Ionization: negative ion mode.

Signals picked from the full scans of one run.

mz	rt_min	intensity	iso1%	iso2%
999.284	6.00	5.1e1	-	-
179.885	6.00	3.2e1	-	-
1044.089	6.00	3.1e1	-	-
1430.366	6.00	3.1e1	-	-
522.019	6.00	2.0e1	-	-
320.965	6.00	1.2e1	-	-
1022.136	6.00	6.6e1	-	-
969.226	6.00	6.4e1	-	-
875.264	6.00	4.7e1	-	-
170.834	6.00	3.6e1	-	-
628.002	6.00	2.9e1	-	-
1298.429	6.01	5.0e1	-	-
821.321	6.01	4.6e1	-	-
172.832	6.01	3.5e1	-	-
174.827	6.01	2.1e1	-	-
100.932	6.01	1.6e1	-	-
1109.102	6.01	1.3e1	-	-
1084.453	6.02	1.6e1	-	-
603.992	6.02	1.6e1	-	-
720.945	6.02	1.3e1	-	-
546.073	6.03	5.2e1	-	-
541.035	6.03	1.1e1	-	-
547.036	6.04	8.6e1	-	-
564.996	6.04	3.6e1	-	-
449.066	6.04	3.4e1	-	-
691.956	6.04	2.8e1	-	-
371.109	6.04	2.0e1	-	-
540.016	6.04	1.4e1	-	-
879.176	6.05	3.5e1	-	-
765.388	6.05	3.1e1	-	-
534.039	6.05	2.4e1	-	-
353.105	6.05	4.8e1	-	-
591.024	6.06	3.5e1	46	-
168.834	6.06	2.7e1	-	-
354.104	6.06	1.4e1	-	-
562.051	6.06	1.2e1	-	-
563.017	6.07	1.1e1	-	-
223.061	6.08	2.4e1	-	-
837.296	6.08	1.2e1	-	-
579.346	6.08	1.2e1	-	-
117.930	6.09	1.3e1	-	-
619.320	6.10	3.5e1	-	-
428.113	6.11	1.5e1	-	-
522.115	6.11	5.8e1	23	-
225.113	6.12	6.0e1	-	-
172.830	6.12	2.1e1	-	-
559.306	6.12	1.8e1	-	-
563.352	6.13	3.4e1	-	-
561.319	6.13	3.3e1	-	-
501.310	6.14	2.2e1	-	-
181.125	6.15	2.4e1	-	-
522.330	6.15	1.9e1	-	-
125.878	6.16	1.3e1	-	-
555.284	6.16	1.1e1	-	-
522.341	6.17	2.1e1	-	-
428.102	6.17	1.1e1	-	-
521.330	6.18	5.1e1	-	-
621.321	6.18	1.8e1	-	-
134.986	6.18	1.2e1	-	-
959.299	6.18	1.1e1	-	-
821.322	6.19	7.2e1	-	-
551.172	6.19	5.4e1	-	-
789.253	6.19	4.6e1	38	-
641.110	6.19	3.9e1	-	-
823.337	6.19	1.8e1	-	-
766.361	6.19	1.2e1	-	-
117.926	6.19	1.2e1	-	-
789.269	6.20	3.4e1	-	-
170.838	6.20	2.8e1	-	-
552.185	6.20	1.7e1	-	-
223.059	6.22	2.9e1	-	-
837.324	6.22	1.7e1	-	-
174.832	6.22	1.2e1	-	-
174.827	6.23	1.5e1	-	-
205.048	6.23	1.4e1	-	-
803.315	6.23	1.1e1	-	-
547.338	6.25	1.7e1	-	-
125.873	6.26	1.6e1	-	-
577.321	6.27	2.8e1	-	-
572.232	6.27	1.7e1	-	-
349.095	6.27	1.1e1	-	-
183.011	6.28	1.8e1	-	-
117.929	6.28	1.3e1	-	-
561.328	6.29	4.3e1	-	-
103.922	6.29	1.3e1	-	-
137.010	6.30	3.3e1	-	-
619.317	6.30	2.3e1	-	-
493.117	6.30	2.3e1	-	-
115.922	6.30	2.2e1	-	-
563.335	6.30	2.0e1	-	-
116.927	6.32	6.5e1	-	-
137.009	6.32	3.3e1	-	-
102.948	6.32	2.7e1	-	-
805.292	6.32	1.6e1	-	-
675.265	6.33	2.3e1	-	-
660.271	6.33	1.2e1	-	-
640.106	6.34	6.1e1	-	-
263.073	6.34	1.0e1	-	-
852.319	6.35	1.2e1	-	-
179.106	6.36	5.3e1	-	-
690.070	6.36	2.7e1	-	-
469.173	6.36	2.4e1	-	-
439.032	6.36	2.0e1	-	-
659.260	6.37	2.8e1	-	-
223.101	6.37	2.6e1	-	-
133.016	6.37	1.2e1	-	-
339.109	6.37	1.1e1	-	-
183.016	6.38	1.3e1	-	-
115.003	6.38	1.1e1	-	-
125.876	6.38	1.5e1	-	-
575.122	6.39	1.1e1	-	-
677.125	6.40	1.8e1	-	-
127.870	6.40	1.2e1	-	-
519.322	6.41	5.1e1	-	-
619.318	6.43	1.3e1	-	-
125.873	6.44	1.8e1	-	-
545.332	6.45	1.8e1	-	-
762.310	6.45	1.1e1	-	-
563.345	6.46	2.1e1	-	-
677.139	6.47	1.7e1	-	-
100.928	6.47	1.1e1	-	-
501.298	6.48	1.4e1	-	-
115.921	6.49	2.2e1	-	-
606.353	6.49	1.5e1	-	-
478.121	6.50	2.9e1	-	-
575.293	6.51	1.7e1	-	-
102.950	6.53	2.0e1	-	-
127.876	6.53	1.2e1	-	-
103.921	6.53	1.2e1	-	-
125.877	6.55	1.8e1	-	-
563.345	6.55	1.7e1	-	-
805.296	6.55	1.5e1	-	-
100.931	6.55	1.2e1	-	-
677.149	6.55	1.5e1	-	-
763.311	6.55	1.1e1	-	-
170.835	6.56	2.7e1	-	-
471.190	6.57	5.1e1	-	-
789.263	6.57	2.2e1	-	-
125.870	6.59	1.8e1	-	-
603.340	6.60	5.9e1	-	-
145.931	6.60	1.4e1	-	-
561.324	6.60	4.3e1	-	-
172.832	6.64	2.6e1	-	-
168.839	6.64	2.4e1	-	-
146.939	6.64	1.9e1	-	-
225.111	6.65	2.1e1	-	-
115.923	6.66	1.4e1	-	-
117.930	6.66	1.4e1	-	-
751.416	6.66	1.3e1	-	-
137.008	6.66	3.7e1	-	-
170.833	6.66	3.6e1	-	-
619.336	6.67	2.9e1	-	-
623.184	6.67	2.8e1	-	-
490.116	6.68	5.6e1	-	-
521.317	6.68	1.3e1	-	-
103.920	6.68	1.1e1	-	-
490.125	6.69	5.4e1	-	-
125.876	6.70	2.0e1	-	-
183.016	6.70	1.2e1	-	-
603.336	6.71	5.7e1	-	-
100.929	6.71	1.1e1	-	-
127.868	6.73	1.6e1	-	-
162.843	6.73	1.5e1	-	-
534.061	6.74	3.2e1	-	-
136.877	6.74	1.1e1	-	-
127.870	6.76	1.5e1	-	-
651.318	6.76	1.1e1	-	-
604.340	6.77	2.5e1	-	-
102.947	6.77	2.4e1	-	-
115.922	6.77	2.1e1	-	-
102.950	6.78	2.3e1	-	-
751.397	6.79	2.4e1	-	-
100.931	6.80	1.5e1	-	-
603.339	6.82	3.6e1	-	-
543.309	6.83	2.1e1	-	-
545.339	6.83	1.2e1	-	-
170.836	6.84	3.0e1	-	-
195.811	6.85	1.3e1	-	-
604.328	6.87	1.4e1	-	-
197.810	6.87	1.1e1	-	-
117.930	6.87	1.6e1	-	-
146.937	6.87	1.5e1	-	-
137.010	6.88	3.5e1	-	-
492.109	6.88	2.3e1	-	-
160.846	6.88	1.9e1	-	-
162.837	6.89	1.5e1	-	-
749.389	6.93	1.7e1	-	-
183.013	6.95	1.4e1	-	-
170.832	6.96	3.9e1	-	-
563.346	6.96	1.4e1	-	-
127.872	6.97	1.7e1	-	-
136.874	6.97	1.5e1	-	-
137.007	6.99	3.6e1	-	-
117.924	6.99	1.3e1	-	-
479.235	6.99	1.1e1	-	-
103.919	7.00	1.6e1	-	-
125.874	7.01	2.5e1	-	-
117.930	7.02	1.9e1	-	-
195.814	7.02	1.2e1	-	-
543.308	7.03	1.2e1	-	-
172.832	7.04	3.9e1	-	-
168.839	7.04	2.4e1	-	-
160.844	7.04	2.1e1	-	-
162.838	7.08	1.9e1	-	-
492.093	7.08	1.5e1	-	-
197.809	7.09	1.8e1	-	-
115.920	7.09	2.2e1	-	-
134.984	7.09	1.1e1	-	-
117.925	7.12	1.5e1	-	-
125.874	7.13	2.6e1	-	-
603.342	7.14	1.6e1	-	-
145.931	7.14	1.0e1	-	-
561.337	7.16	1.3e1	-	-
125.878	7.17	3.7e1	-	-
160.841	7.17	2.2e1	-	-
170.836	7.18	4.1e1	-	-
137.010	7.20	3.7e1	-	-
137.007	7.22	3.0e1	-	-
114.934	7.23	1.1e1	-	-
197.809	7.24	2.6e1	-	-
174.829	7.25	1.6e1	-	-
125.873	7.27	3.6e1	-	-
707.291	7.27	1.2e1	-	-
183.012	7.29	1.6e1	-	-
195.811	7.31	2.2e1	-	-
492.100	7.31	1.3e1	-	-
115.920	7.31	2.2e1	-	-
176.831	7.32	1.1e1	-	-
242.178	7.33	3.8e1	-	-
160.844	7.33	3.2e1	-	-
197.805	7.33	2.0e1	-	-
136.873	7.34	1.2e1	-	-
172.831	7.37	3.5e1	-	-
127.870	7.37	2.7e1	-	-
458.149	7.37	2.5e1	-	-
476.112	7.38	3.1e1	-	-
168.836	7.38	3.0e1	-	-
291.187	7.38	1.3e1	-	-
183.014	7.41	1.4e1	-	-
103.925	7.46	1.4e1	-	-
141.867	7.46	1.1e1	-	-
145.930	7.47	1.6e1	-	-
173.870	7.48	1.3e1	-	-
162.838	7.48	3.0e1	-	-
127.874	7.48	2.6e1	-	-
170.834	7.49	4.1e1	-	-
100.932	7.49	1.4e1	-	-
174.830	7.52	1.6e1	-	-
548.092	7.52	1.1e1	-	-
458.156	7.53	2.3e1	-	-
197.808	7.54	3.5e1	-	-
137.009	7.56	3.9e1	-	-
117.928	7.56	1.4e1	-	-
170.835	7.59	3.9e1	-	-
199.806	7.63	1.8e1	-	-
195.810	7.64	2.0e1	-	-
161.865	7.65	1.4e1	-	-
174.829	7.66	1.5e1	-	-
172.830	7.67	4.4e1	-	-
160.844	7.67	3.0e1	-	-
174.824	7.68	1.1e1	-	-
162.838	7.70	3.9e1	-	-
197.810	7.70	3.8e1	-	-
127.871	7.70	2.4e1	-	-
146.940	7.70	1.3e1	-	-
603.336	7.70	1.1e1	-	-
123.901	7.71	1.2e1	-	-
102.947	7.72	2.1e1	-	-
173.871	7.76	1.2e1	-	-
162.983	7.77	1.1e1	-	-
125.874	7.78	4.1e1	-	-
195.804	7.79	1.7e1	-	-
162.835	7.80	2.8e1	-	-
114.941	7.80	1.1e1	-	-
172.833	7.81	3.7e1	-	-
161.859	7.81	1.3e1	-	-
127.870	7.82	2.5e1	-	-
159.865	7.83	1.7e1	-	-
134.877	7.85	1.2e1	-	-
195.810	7.86	2.0e1	-	-
174.830	7.86	1.5e1	-	-
183.016	7.87	1.5e1	-	-
117.929	7.88	1.5e1	-	-
141.866	7.88	1.1e1	-	-
562.092	7.89	1.8e1	-	-
134.886	7.89	1.5e1	-	-
100.932	7.91	1.4e1	-	-
102.949	7.92	3.2e1	-	-
159.873	7.95	1.2e1	-	-
134.988	7.97	1.1e1	-	-
534.113	7.99	2.1e1	-	-
518.109	7.99	1.2e1	-	-
517.102	8.00	2.2e1	-	-
174.832	8.00	1.5e1	-	-
533.158	8.00	1.2e1	-	-
476.108	8.02	2.1e1	-	-
168.837	8.03	3.3e1	-	-
563.104	8.04	4.3e1	-	-
115.920	8.04	2.8e1	-	-
160.839	8.05	2.4e1	-	-
564.099	8.06	2.0e1	-	-
562.097	8.07	5.9e1	-	-
197.805	8.07	2.7e1	-	-
197.810	8.08	2.6e1	-	-
174.829	8.08	1.8e1	-	-
172.830	8.11	3.1e1	-	-
534.117	8.12	2.1e1	-	-
146.939	8.12	1.1e1	-	-
117.926	8.13	1.7e1	-	-
199.801	8.13	1.4e1	-	-
174.833	8.13	1.5e1	-	-
103.918	8.13	1.5e1	-	-
162.840	8.15	2.5e1	-	-
634.032	8.15	1.2e1	-	-
170.834	8.16	4.5e1	-	-
137.009	8.17	3.5e1	-	-
183.015	8.17	1.2e1	-	-
127.873	8.18	2.4e1	-	-
195.812	8.21	2.1e1	-	-
197.808	8.23	2.8e1	-	-
102.948	8.23	2.4e1	-	-
562.104	8.25	2.9e1	-	-
125.873	8.26	3.5e1	-	-
172.831	8.26	2.9e1	-	-
164.841	8.26	1.1e1	-	-
127.870	8.27	2.5e1	-	-
552.067	8.28	1.2e1	-	-
117.929	8.29	1.8e1	-	-
159.867	8.30	1.4e1	-	-
145.935	8.30	1.1e1	-	-
511.250	8.32	2.3e1	-	-
100.929	8.32	1.5e1	-	-
125.872	8.33	3.3e1	-	-
170.833	8.34	4.1e1	-	-
160.843	8.37	3.4e1	-	-
102.947	8.37	2.1e1	-	-
145.931	8.37	1.1e1	-	-
162.840	8.40	3.1e1	-	-
159.877	8.41	1.2e1	-	-
223.031	8.44	2.7e1	-	-
102.950	8.44	2.2e1	-	-
114.935	8.44	1.2e1	-	-
141.870	8.44	1.1e1	-	-
161.864	8.45	1.2e1	-	-
172.832	8.46	3.4e1	-	-
117.927	8.46	1.6e1	-	-
197.810	8.49	3.7e1	-	-
100.932	8.49	2.1e1	-	-
174.825	8.49	1.9e1	-	-
164.841	8.51	1.1e1	-	-
168.838	8.52	2.7e1	-	-
137.009	8.54	3.6e1	-	-
127.868	8.56	2.1e1	-	-
145.926	8.56	1.3e1	-	-
206.970	8.56	1.1e1	-	-
146.937	8.57	1.2e1	-	-
172.832	8.59	3.3e1	-	-
103.921	8.60	1.2e1	-	-
195.811	8.61	3.3e1	-	-
217.860	8.62	1.1e1	-	-
174.831	8.63	2.3e1	-	-
103.917	8.65	1.2e1	-	-
102.950	8.66	2.5e1	-	-
168.835	8.67	2.8e1	-	-
115.918	8.67	2.5e1	-	-
159.863	8.67	1.3e1	-	-
127.870	8.68	2.4e1	-	-
160.842	8.69	4.0e1	-	-
125.874	8.71	4.1e1	-	-
162.838	8.71	3.7e1	-	-
170.836	8.72	4.3e1	-	-
117.926	8.74	2.0e1	-	-
114.933	8.74	1.2e1	-	-
145.929	8.75	1.3e1	-	-
174.828	8.79	1.6e1	-	-
197.809	8.79	3.9e1	-	-
168.837	8.79	2.9e1	-	-
102.948	8.79	1.8e1	-	-
134.987	8.79	1.3e1	-	-
170.831	8.81	4.1e1	-	-
195.810	8.81	3.8e1	-	-
160.844	8.85	3.2e1	-	-
195.813	8.85	3.1e1	-	-
162.840	8.85	2.9e1	-	-
161.873	8.85	1.3e1	-	-
197.805	8.86	3.0e1	-	-
199.808	8.86	2.1e1	-	-
164.834	8.86	1.5e1	-	-
127.872	8.87	2.5e1	-	-
577.132	8.90	1.1e1	-	-
117.930	8.92	2.2e1	-	-
639.019	8.92	1.2e1	-	-
647.014	8.94	4.8e1	-	-
528.087	8.94	3.7e1	-	-
824.246	8.95	2.7e1	-	-
521.051	8.95	1.7e1	-	-
557.020	8.95	1.2e1	-	-
647.328	8.96	2.3e1	-	-
174.825	8.96	1.4e1	-	-
871.273	8.96	1.3e1	-	-
